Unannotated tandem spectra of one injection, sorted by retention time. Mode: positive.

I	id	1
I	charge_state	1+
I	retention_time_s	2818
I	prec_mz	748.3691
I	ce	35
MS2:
• 730.440 21
• 712.406 12
• 546.384 30
• 544.277 47
• 526.320 15
• 516.242 5
• 468.405 4
• 415.283 100
END

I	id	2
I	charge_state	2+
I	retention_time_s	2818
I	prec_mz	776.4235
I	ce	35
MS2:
• 1308.749 7
• 1307.727 7
• 927.484 6
• 926.517 12
• 828.515 56
• 827.499 100
• 726.398 40
• 725.425 79
• 708.508 15
• 707.446 34
• 626.358 6
END

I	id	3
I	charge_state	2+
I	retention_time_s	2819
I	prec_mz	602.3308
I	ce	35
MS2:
• 960.620 8
• 959.506 14
• 812.485 5
• 593.543 8
• 537.888 8
• 537.028 100
• 528.153 6
• 480.521 12
END

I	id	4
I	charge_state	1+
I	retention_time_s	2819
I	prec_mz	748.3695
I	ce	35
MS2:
• 730.340 21
• 712.425 9
• 546.386 25
• 544.307 42
• 526.234 14
• 516.301 8
• 415.356 100
• 318.259 4
END

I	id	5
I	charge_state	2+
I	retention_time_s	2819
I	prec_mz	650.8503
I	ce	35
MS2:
• 1071.555 63
• 1001.529 14
• 838.484 100
• 741.490 5
• 707.473 83
• 689.420 4
• 594.476 68
• 560.289 6
• 463.122 28
• 435.260 8
• 300.233 7
• 230.217 7
END

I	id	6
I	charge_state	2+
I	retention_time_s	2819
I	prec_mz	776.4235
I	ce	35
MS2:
• 1309.469 9
• 1308.441 9
• 1291.699 9
• 1290.599 7
• 928.701 6
• 927.546 10
• 829.611 35
• 828.551 100
• 827.587 72
• 727.415 22
• 726.447 65
• 725.363 50
• 709.528 8
• 708.479 32
• 707.526 30
• 627.567 6
• 626.433 5
END

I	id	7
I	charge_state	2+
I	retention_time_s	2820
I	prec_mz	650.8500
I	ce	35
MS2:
• 1071.626 76
• 1001.585 14
• 838.435 100
• 804.459 4
• 741.528 8
• 707.448 89
• 594.405 73
• 560.276 5
• 463.271 32
• 435.356 8
• 300.042 8
• 230.195 10
END

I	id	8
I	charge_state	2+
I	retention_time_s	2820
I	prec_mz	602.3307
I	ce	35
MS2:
• 960.583 8
• 959.526 15
• 812.502 5
• 593.317 8
• 537.946 6
• 537.048 100
• 528.128 6
• 523.098 4
• 480.522 13
END

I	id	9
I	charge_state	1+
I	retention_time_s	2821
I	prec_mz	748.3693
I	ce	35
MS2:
• 730.414 16
• 712.320 11
• 546.343 25
• 544.263 40
• 526.268 15
• 516.392 5
• 508.347 4
• 415.338 100
END

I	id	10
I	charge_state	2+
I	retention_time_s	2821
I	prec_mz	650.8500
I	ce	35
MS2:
• 1072.605 22
• 1071.529 70
• 1002.625 6
• 1001.581 17
• 839.509 21
• 838.489 100
• 741.409 5
• 708.442 21
• 707.364 97
• 595.433 11
• 594.369 91
• 560.339 5
• 464.334 5
• 463.124 36
• 435.246 7
• 300.131 7
• 230.169 15
END

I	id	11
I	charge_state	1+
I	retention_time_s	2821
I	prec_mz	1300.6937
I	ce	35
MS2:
• 1283.714 36
• 1282.773 17
• 1168.772 8
• 1100.600 10
• 1071.548 100
• 1053.640 8
• 1001.591 44
• 984.224 4
• 861.501 4
• 838.443 63
• 821.537 9
• 772.460 4
• 609.501 9
• 594.374 70
• 577.456 10
END

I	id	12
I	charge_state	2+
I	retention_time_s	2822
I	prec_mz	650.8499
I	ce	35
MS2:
• 1071.542 69
• 1001.644 15
• 838.464 100
• 741.523 5
• 707.445 88
• 594.466 71
• 463.140 30
• 435.314 7
• 418.152 6
• 300.054 9
• 230.193 9
END

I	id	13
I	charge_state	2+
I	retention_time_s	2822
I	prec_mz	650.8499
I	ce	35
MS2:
• 1072.655 20
• 1071.579 71
• 1001.514 15
• 839.536 22
• 838.417 100
• 741.475 5
• 708.436 19
• 707.369 94
• 595.444 11
• 594.398 81
• 560.350 5
• 463.168 34
• 435.215 8
• 300.099 10
• 230.139 11
END

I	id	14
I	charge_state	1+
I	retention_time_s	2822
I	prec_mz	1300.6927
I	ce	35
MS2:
• 1283.576 42
• 1282.554 11
• 1168.764 9
• 1100.498 11
• 1071.546 100
• 1053.563 8
• 1001.531 46
• 984.573 7
• 861.493 5
• 838.430 75
• 821.467 12
• 772.398 4
• 609.530 11
• 594.378 76
• 577.376 9
END

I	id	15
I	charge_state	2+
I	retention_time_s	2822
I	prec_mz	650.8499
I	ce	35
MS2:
• 1073.572 7
• 1072.579 77
• 1071.562 45
• 1002.571 20
• 1001.504 12
• 840.582 8
• 839.435 100
• 838.464 81
• 741.509 7
• 708.376 79
• 707.390 92
• 595.380 47
• 594.375 98
• 464.197 19
• 463.177 47
• 435.262 13
• 300.132 12
• 230.066 18
END

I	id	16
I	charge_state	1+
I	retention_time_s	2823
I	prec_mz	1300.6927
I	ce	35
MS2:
• 1284.703 14
• 1283.613 39
• 1282.739 14
• 1168.635 7
• 1100.557 10
• 1072.590 34
• 1071.568 100
• 1053.683 8
• 1002.573 11
• 1001.530 39
• 984.575 5
• 839.626 15
• 838.442 72
• 821.494 9
• 609.449 8
• 595.420 11
• 594.396 76
• 577.426 12
END

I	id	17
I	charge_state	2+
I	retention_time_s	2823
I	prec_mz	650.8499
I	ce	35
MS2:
• 1072.604 21
• 1071.531 72
• 1002.667 4
• 1001.589 15
• 839.471 23
• 838.472 89
• 741.562 6
• 708.395 16
• 707.338 100
• 689.428 4
• 595.405 9
• 594.387 87
• 560.447 4
• 463.257 34
• 435.261 9
• 418.384 5
• 300.062 9
• 230.182 10
END

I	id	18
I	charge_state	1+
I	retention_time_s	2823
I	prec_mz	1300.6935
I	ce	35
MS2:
• 1283.723 37
• 1282.782 16
• 1168.666 10
• 1100.504 11
• 1071.531 100
• 1053.489 5
• 1043.599 5
• 1001.511 45
• 984.448 6
• 861.464 4
• 838.435 63
• 827.515 7
• 821.365 10
• 772.512 4
• 609.464 9
• 594.368 71
• 577.387 10
END

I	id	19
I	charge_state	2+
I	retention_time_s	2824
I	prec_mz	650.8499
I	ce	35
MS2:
• 1072.544 50
• 1071.573 50
• 1002.620 8
• 1001.529 10
• 839.476 62
• 838.456 81
• 741.522 6
• 708.385 50
• 707.381 100
• 595.403 30
• 594.435 87
• 560.400 6
• 464.173 12
• 463.146 45
• 435.156 7
• 418.239 6
• 300.082 8
• 230.161 13
END

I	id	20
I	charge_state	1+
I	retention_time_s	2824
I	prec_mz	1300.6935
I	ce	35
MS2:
• 1284.603 11
• 1283.656 39
• 1282.793 17
• 1168.610 7
• 1100.582 10
• 1072.645 29
• 1071.561 100
• 1053.599 8
• 1002.605 9
• 1001.516 48
• 861.458 6
• 839.458 14
• 838.466 61
• 821.503 9
• 609.419 10
• 595.338 10
• 594.362 77
• 577.372 9
END

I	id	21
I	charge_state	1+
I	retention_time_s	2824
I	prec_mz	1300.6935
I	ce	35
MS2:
• 1285.670 7
• 1284.669 46
• 1283.915 20
• 1169.562 12
• 1101.545 7
• 1073.601 12
• 1072.636 100
• 1071.662 21
• 1054.633 6
• 1002.561 37
• 1001.589 13
• 839.508 50
• 838.470 31
• 822.545 6
• 609.418 7
• 595.406 43
• 594.376 53
• 577.388 8
END

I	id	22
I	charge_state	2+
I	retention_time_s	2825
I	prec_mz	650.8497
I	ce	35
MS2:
• 1073.615 7
• 1072.587 75
• 1071.559 54
• 1002.595 19
• 1001.520 13
• 840.607 8
• 839.474 72
• 838.479 100
• 708.384 67
• 707.340 95
• 595.439 40
• 594.385 97
• 560.240 7
• 464.316 14
• 463.186 49
• 435.251 9
• 300.059 11
• 230.104 15
END

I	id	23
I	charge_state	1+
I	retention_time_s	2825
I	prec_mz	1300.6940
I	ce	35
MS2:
• 1284.606 17
• 1283.638 41
• 1282.642 13
• 1168.707 10
• 1100.660 8
• 1072.574 36
• 1071.567 100
• 1053.506 8
• 1002.575 18
• 1001.491 50
• 839.481 21
• 838.489 72
• 827.436 9
• 821.491 10
• 609.448 13
• 595.457 15
• 594.377 87
• 577.330 9
END

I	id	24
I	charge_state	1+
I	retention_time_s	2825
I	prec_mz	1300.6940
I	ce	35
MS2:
• 1285.684 7
• 1284.649 47
• 1283.802 20
• 1169.619 9
• 1101.557 10
• 1073.704 16
• 1072.609 100
• 1071.727 25
• 1002.545 42
• 1001.595 12
• 840.529 7
• 839.463 52
• 838.486 28
• 610.412 9
• 609.323 6
• 595.367 41
• 594.395 53
• 577.362 9
END

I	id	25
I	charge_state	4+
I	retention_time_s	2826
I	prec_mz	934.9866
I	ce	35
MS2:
• 1993.198 6
• 1980.719 9
• 1916.265 7
• 1133.197 100
• 1084.160 9
END

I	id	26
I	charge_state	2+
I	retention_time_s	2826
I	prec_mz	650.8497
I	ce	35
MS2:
• 1074.610 12
• 1073.562 100
• 1072.424 23
• 1071.292 10
• 1003.512 17
• 841.480 14
• 840.482 92
• 839.538 87
• 838.502 26
• 709.418 73
• 708.472 91
• 707.547 52
• 596.524 42
• 595.411 88
• 594.336 55
• 464.255 30
• 463.194 29
• 230.031 12
END

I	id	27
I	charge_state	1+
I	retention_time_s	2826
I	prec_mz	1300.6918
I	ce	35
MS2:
• 1285.557 11
• 1284.607 39
• 1283.812 17
• 1169.556 8
• 1101.677 8
• 1073.583 20
• 1072.631 100
• 1071.823 20
• 1054.575 7
• 1003.645 8
• 1002.531 35
• 1001.521 11
• 840.604 9
• 839.499 49
• 838.451 24
• 610.511 7
• 595.395 42
• 594.415 49
END

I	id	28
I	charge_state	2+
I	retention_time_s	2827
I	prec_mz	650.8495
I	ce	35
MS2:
• 1073.593 100
• 1072.604 43
• 1003.598 26
• 1002.661 11
• 840.516 95
• 839.487 69
• 838.515 37
• 709.500 72
• 708.398 92
• 707.337 42
• 596.427 40
• 595.384 75
• 594.397 73
• 465.200 11
• 464.236 21
• 463.205 37
• 231.076 12
• 230.232 14
END

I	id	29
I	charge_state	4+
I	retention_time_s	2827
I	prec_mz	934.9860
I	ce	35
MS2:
• 1959.656 4
• 1924.292 6
• 1914.250 6
• 1165.636 5
• 1133.177 100
• 1084.073 8
END

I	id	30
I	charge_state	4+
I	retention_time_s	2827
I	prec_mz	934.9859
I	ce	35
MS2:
• 1993.038 13
• 1984.977 10
• 1977.758 6
• 1964.844 5
• 1958.905 11
• 1926.779 20
• 1919.745 5
• 1899.928 18
• 1133.021 100
• 1084.396 5
END

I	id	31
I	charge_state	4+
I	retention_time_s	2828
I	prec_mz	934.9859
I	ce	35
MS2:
• 1133.260 100
• 1084.382 8
END

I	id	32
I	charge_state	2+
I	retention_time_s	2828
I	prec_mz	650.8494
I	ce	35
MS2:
• 1073.647 91
• 1072.719 54
• 1071.820 16
• 1003.687 21
• 1002.642 11
• 840.499 76
• 839.506 94
• 838.550 38
• 709.462 58
• 708.388 100
• 707.342 58
• 596.435 37
• 595.391 76
• 594.383 60
• 464.148 33
• 463.177 27
• 300.128 12
• 230.100 23
END

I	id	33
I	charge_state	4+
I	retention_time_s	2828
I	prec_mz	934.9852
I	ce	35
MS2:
• 1998.765 4
• 1994.833 9
• 1989.826 5
• 1976.447 5
• 1884.590 5
• 1165.562 5
• 1133.179 100
• 1084.154 9
END

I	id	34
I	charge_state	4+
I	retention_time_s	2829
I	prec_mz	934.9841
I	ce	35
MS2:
• 1993.699 6
• 1991.210 19
• 1989.636 10
• 1988.444 11
• 1983.467 7
• 1980.385 11
• 1977.488 11
• 1976.752 18
• 1970.786 6
• 1970.163 47
• 1962.273 100
• 1958.153 25
• 1955.215 11
• 1939.776 17
• 1918.618 33
• 1898.495 8
• 1866.595 16
• 1802.151 13
END

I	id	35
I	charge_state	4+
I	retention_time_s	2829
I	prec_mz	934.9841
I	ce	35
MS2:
• 1133.258 100
• 1084.238 10
END

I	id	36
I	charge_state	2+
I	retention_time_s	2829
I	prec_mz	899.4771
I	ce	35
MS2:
• 1307.699 5
• 1172.560 6
• 1073.569 100
• 725.462 42
• 707.467 32
END

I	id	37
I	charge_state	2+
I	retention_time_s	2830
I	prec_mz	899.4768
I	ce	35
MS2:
• 1172.658 9
• 1073.580 100
• 725.430 45
• 707.568 38
END

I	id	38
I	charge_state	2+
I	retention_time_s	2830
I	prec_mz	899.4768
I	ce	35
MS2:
• 1307.622 5
• 1172.652 6
• 1074.582 12
• 1073.594 100
• 725.409 33
• 707.446 32
END

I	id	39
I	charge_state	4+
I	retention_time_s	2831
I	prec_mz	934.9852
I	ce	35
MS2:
• 1971.572 6
• 1956.911 6
• 1946.008 5
• 1165.460 7
• 1133.048 100
• 1084.137 9
• 341.172 5
END

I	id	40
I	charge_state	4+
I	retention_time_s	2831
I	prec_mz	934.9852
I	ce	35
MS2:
• 1973.189 5
• 1165.675 5
• 1133.271 100
• 1084.315 9
END

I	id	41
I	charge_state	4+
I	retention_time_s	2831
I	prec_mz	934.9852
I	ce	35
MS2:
• 1165.832 5
• 1133.434 100
• 1084.372 8
END

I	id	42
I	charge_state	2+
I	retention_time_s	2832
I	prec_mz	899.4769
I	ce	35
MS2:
• 1777.079 21
• 1755.426 73
• 1741.672 24
• 1710.575 32
• 1704.179 18
• 1641.445 48
• 1568.811 46
• 1341.768 18
• 1073.500 22
• 881.807 27
• 815.559 42
• 781.739 32
• 725.352 25
• 707.633 69
• 669.721 22
• 664.217 41
• 555.360 24
• 422.320 100
END

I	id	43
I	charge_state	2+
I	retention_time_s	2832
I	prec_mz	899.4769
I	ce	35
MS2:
• 1172.600 5
• 1074.579 4
• 1073.512 100
• 725.488 44
• 707.459 30
END

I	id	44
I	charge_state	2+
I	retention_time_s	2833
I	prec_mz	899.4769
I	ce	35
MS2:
• 1308.626 6
• 1173.773 7
• 1172.867 4
• 1074.570 100
• 1073.584 97
• 726.493 35
• 725.489 57
• 708.487 25
• 707.502 43
END

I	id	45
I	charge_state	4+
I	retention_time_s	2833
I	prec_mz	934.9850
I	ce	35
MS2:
• 1967.609 4
• 1133.419 100
• 1084.203 6
END

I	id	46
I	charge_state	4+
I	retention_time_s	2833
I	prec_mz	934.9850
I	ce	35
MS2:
• 1999.641 10
• 1994.102 100
• 1991.572 72
• 1990.041 7
• 1989.338 13
• 1986.829 15
• 1985.993 6
• 1980.851 22
• 1974.776 11
• 1970.794 17
• 1961.255 10
• 1959.589 31
• 1955.260 33
• 1953.498 9
• 1950.377 21
• 1944.423 10
• 1935.907 14
• 1913.146 6
END

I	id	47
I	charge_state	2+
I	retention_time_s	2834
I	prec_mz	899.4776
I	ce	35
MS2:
• 1783.918 5
• 1289.660 5
• 1073.582 100
• 1039.785 6
• 976.995 9
• 889.947 5
• 883.770 9
• 882.773 5
• 854.493 6
• 800.960 7
• 781.322 4
• 725.405 8
• 711.709 6
• 707.582 41
END

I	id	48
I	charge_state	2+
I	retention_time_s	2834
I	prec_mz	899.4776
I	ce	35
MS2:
• 1307.682 4
• 1172.644 5
• 1074.568 50
• 1073.580 100
• 726.486 13
• 725.404 55
• 708.532 13
• 707.475 40
• 626.384 5
END

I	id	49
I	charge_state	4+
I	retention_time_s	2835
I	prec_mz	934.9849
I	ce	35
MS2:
• 1165.757 5
• 1133.431 100
• 1132.758 4
• 1084.129 6
• 341.221 4
END

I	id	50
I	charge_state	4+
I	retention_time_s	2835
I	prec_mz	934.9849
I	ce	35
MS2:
• 1999.472 9
• 1997.644 10
• 1996.410 26
• 1988.402 20
• 1981.474 20
• 1978.900 24
• 1977.151 5
• 1974.285 11
• 1967.957 14
• 1966.047 83
• 1963.915 8
• 1963.004 11
• 1961.056 100
• 1954.699 8
• 1951.454 9
• 1938.330 10
• 1915.221 9
• 1914.041 7
END

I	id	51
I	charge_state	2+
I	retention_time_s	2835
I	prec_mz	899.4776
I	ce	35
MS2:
• 1309.785 6
• 1174.568 8
• 1173.562 7
• 1075.569 64
• 1074.671 100
• 1073.513 42
• 727.502 11
• 726.430 32
• 725.449 43
• 709.573 8
• 708.462 33
• 707.447 26
• 627.426 5
• 626.327 6
END

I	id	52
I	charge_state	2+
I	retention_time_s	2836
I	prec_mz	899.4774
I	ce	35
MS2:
• 1173.587 4
• 1172.657 7
• 1074.608 45
• 1073.616 100
• 726.448 11
• 725.432 52
• 708.504 13
• 707.495 41
• 626.369 4
END

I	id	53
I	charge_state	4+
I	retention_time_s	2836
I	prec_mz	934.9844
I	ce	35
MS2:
• 1996.727 31
• 1992.492 13
• 1991.247 46
• 1989.311 5
• 1984.315 9
• 1983.311 22
• 1978.345 57
• 1969.774 12
• 1957.464 5
• 1953.436 62
• 1945.099 41
• 1942.487 5
• 1924.855 6
• 1920.185 6
• 1888.982 22
• 1814.642 100
• 917.376 5
END

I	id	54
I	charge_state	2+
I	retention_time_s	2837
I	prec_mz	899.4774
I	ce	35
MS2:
• 1309.842 5
• 1291.641 5
• 1180.814 4
• 1174.631 6
• 1173.513 6
• 1075.591 100
• 1074.645 99
• 1073.655 45
• 1010.008 4
• 727.327 15
• 726.389 45
• 725.474 56
• 709.541 12
• 708.518 41
• 707.472 44
• 626.324 4
END

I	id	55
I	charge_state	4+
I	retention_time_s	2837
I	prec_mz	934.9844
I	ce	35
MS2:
• 1165.957 4
• 1133.645 100
• 1133.027 6
• 1084.618 8
END

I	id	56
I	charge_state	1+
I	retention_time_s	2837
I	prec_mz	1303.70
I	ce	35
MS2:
• 1286.780 15
• 1285.626 50
• 1284.788 20
• 1170.648 12
• 1102.547 10
• 1074.670 22
• 1073.604 100
• 1072.721 33
• 1004.629 9
• 1003.512 38
• 1002.556 17
• 841.506 9
• 840.515 53
• 839.459 40
• 838.458 14
• 596.324 29
• 595.384 49
• 594.394 41
END

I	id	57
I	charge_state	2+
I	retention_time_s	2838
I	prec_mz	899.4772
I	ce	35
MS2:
• 1273.717 5
• 1174.634 5
• 1173.729 10
• 1075.559 71
• 1074.577 100
• 1073.588 45
• 727.371 11
• 726.464 40
• 725.515 50
• 709.482 13
• 708.549 31
• 707.418 32
• 491.291 5
END

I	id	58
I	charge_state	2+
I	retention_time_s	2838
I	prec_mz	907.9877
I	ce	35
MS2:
• 1814.565 11
• 1809.227 13
• 1802.729 10
• 1728.353 17
• 1633.654 13
• 1539.227 12
• 1096.916 65
• 1087.539 14
• 1009.686 11
• 880.493 17
• 874.527 100
• 872.194 8
• 811.509 9
• 786.230 12
• 637.460 10
• 601.378 17
• 583.517 9
• 469.311 9
END

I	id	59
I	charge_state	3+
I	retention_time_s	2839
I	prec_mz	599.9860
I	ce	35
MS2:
• 1073.571 22
• 976.232 11
• 908.545 29
• 816.928 10
• 809.401 7
• 725.470 100
• 707.509 54
• 654.468 8
• 645.557 5
• 626.499 7
• 608.536 5
• 586.838 10
• 583.523 41
• 581.367 6
• 537.261 75
• 528.252 5
• 491.327 42
• 363.189 8
END

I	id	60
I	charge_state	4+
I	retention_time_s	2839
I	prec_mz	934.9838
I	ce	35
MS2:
• 1165.926 4
• 1133.615 100
• 1084.553 8
END

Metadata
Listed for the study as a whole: food metagenome, blank sample
Mass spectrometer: LTQ-FT (Thermo Fisher Scientific)
Run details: organism: food metagenome; food: Lactic acid bacteria beverages
Project: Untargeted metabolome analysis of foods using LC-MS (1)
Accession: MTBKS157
